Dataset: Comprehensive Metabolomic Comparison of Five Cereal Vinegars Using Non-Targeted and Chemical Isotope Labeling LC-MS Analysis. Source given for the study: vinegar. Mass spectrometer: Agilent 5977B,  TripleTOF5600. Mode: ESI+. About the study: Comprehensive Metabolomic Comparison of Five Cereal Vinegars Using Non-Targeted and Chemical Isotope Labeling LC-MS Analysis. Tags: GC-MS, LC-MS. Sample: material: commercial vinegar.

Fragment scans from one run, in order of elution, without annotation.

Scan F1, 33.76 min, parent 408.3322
<mass>57.072 89.063 133.086 149.024 177.109 195.123 250.177 251.049 268.016 363.301 363.313</mass>
<rel>17 11 21 64 15 32 18 73 19 44 100</rel>

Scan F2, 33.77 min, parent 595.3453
<mass>105.069 149.111 268.988 270.082 355.094 357.062 427.311 449.290 463.307</mass>
<rel>25 30 40 79 91 46 100 77 78</rel>

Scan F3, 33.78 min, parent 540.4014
<mass>73.048 207.030 209.017 256.272 281.061 282.050 283.043 284.291 284.302 285.046 311.299 327.205 328.963 418.033 419.044 540.405</mass>
<rel>7 18 24 27 21 21 100 43 14 28 44 23 12 17 26 48</rel>

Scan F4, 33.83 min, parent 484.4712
<mass>89.061 255.226 256.270 283.266 484.464</mass>
<rel>2 13 13 4 100</rel>

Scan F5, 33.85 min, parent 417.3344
<mass>119.080 158.971 160.972 285.103 295.085 313.108 355.109 385.059 385.078 385.098 399.096</mass>
<rel>45 30 22 40 51 31 11 23 100 73 35</rel>

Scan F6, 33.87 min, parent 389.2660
<mass>73.048 73.053 74.050 101.061 133.010 147.057 147.067 149.026 207.001 207.035 208.039 249.988 250.959 251.968 266.035 266.995 268.000 282.047 355.076 356.058 356.075 389.268</mass>
<rel>18 4 15 5 5 4 6 22 5 5 7 27 11 36 21 42 100 8 4 41 52 4</rel>

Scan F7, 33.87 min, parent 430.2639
<mass>311.278 311.289 318.125 318.140 322.323 339.330 430.263</mass>
<rel>9 4 3 3 3 6 100</rel>

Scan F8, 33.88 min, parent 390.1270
<mass>73.045 250.981 252.974 267.993 269.002 357.064</mass>
<rel>15 9 20 10 43 100</rel>

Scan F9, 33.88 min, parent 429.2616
<mass>338.321 338.349 429.266</mass>
<rel>4 13 100</rel>

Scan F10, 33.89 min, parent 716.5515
<mass>89.060 133.084 133.092 503.277 503.300 503.323 503.349 716.543</mass>
<rel>8 10 2 2 24 13 2 100</rel>

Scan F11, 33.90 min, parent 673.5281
<mass>89.061 133.084 134.089 177.111 459.255 459.279 459.310 460.267 460.292 656.469 656.525 673.523</mass>
<rel>15 13 4 9 11 18 13 10 38 12 19 100</rel>

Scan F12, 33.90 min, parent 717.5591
<mass>133.089 504.312 504.349</mass>
<rel>13 100 25</rel>
